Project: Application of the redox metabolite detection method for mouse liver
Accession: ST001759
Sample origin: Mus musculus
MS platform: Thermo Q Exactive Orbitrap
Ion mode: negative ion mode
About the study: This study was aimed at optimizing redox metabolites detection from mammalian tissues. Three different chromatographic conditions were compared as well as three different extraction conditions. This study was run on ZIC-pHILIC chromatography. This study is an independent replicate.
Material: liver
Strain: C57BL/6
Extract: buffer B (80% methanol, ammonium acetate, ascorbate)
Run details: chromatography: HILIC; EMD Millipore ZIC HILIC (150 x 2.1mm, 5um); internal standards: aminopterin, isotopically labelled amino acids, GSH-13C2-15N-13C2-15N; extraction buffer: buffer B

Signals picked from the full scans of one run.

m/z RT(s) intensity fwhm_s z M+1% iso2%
491.232 530 2.8e4 7 - - -
397.227 530 2.2e4 9 - - -
245.043 530 2.1e4 6 - - -
297.244 530 2.0e4 7 - - -
225.186 530 1.9e4 6 - - -
274.177 531 2.8e4 7 - - -
323.041 531 2.3e4 6 - - -
83.014 532 1.2e5 22 - - -
125.024 532 1.2e5 36 - - -
361.008 532 1.0e5 19 - - -
301.059 532 9.6e4 7 - - -
277.059 532 6.2e4 6 - - -
72.993 532 5.5e4 36 - - -
309.174 532 5.2e4 37 - - -
166.023 532 3.9e4 18 - - -
191.995 532 3.6e4 7 - - -
263.071 532 2.8e4 12 - - -
224.065 532 2.7e4 6 - - -
75.045 532 2.3e4 7 - - -
225.150 532 2.1e4 3 - - -
267.144 532 2.1e4 13 - - -
293.010 532 2.0e4 6 - - -
310.126 533 7.5e4 12 - - -
130.062 533 1.3e5 19 - - -
90.028 533 1.1e5 37 - - -
287.011 533 7.5e4 9 - - -
130.087 533 6.6e4 22 - - -
385.116 533 5.8e4 9 - - -
72.017 533 5.4e4 22 - - -
107.050 533 3.6e4 21 - - -
124.044 533 3.3e4 6 - - -
514.102 533 3.2e4 9 - - -
376.969 533 2.9e4 6 - - -
246.081 533 2.5e4 3 - - -
169.008 533 2.0e4 7 - - -
367.137 533 1.9e4 12 - - -
305.075 534 8.1e4 18 - - -
326.053 534 2.6e4 10 - - -
206.010 535 1.5e5 21 - - -
130.051 535 1.2e5 15 - - -
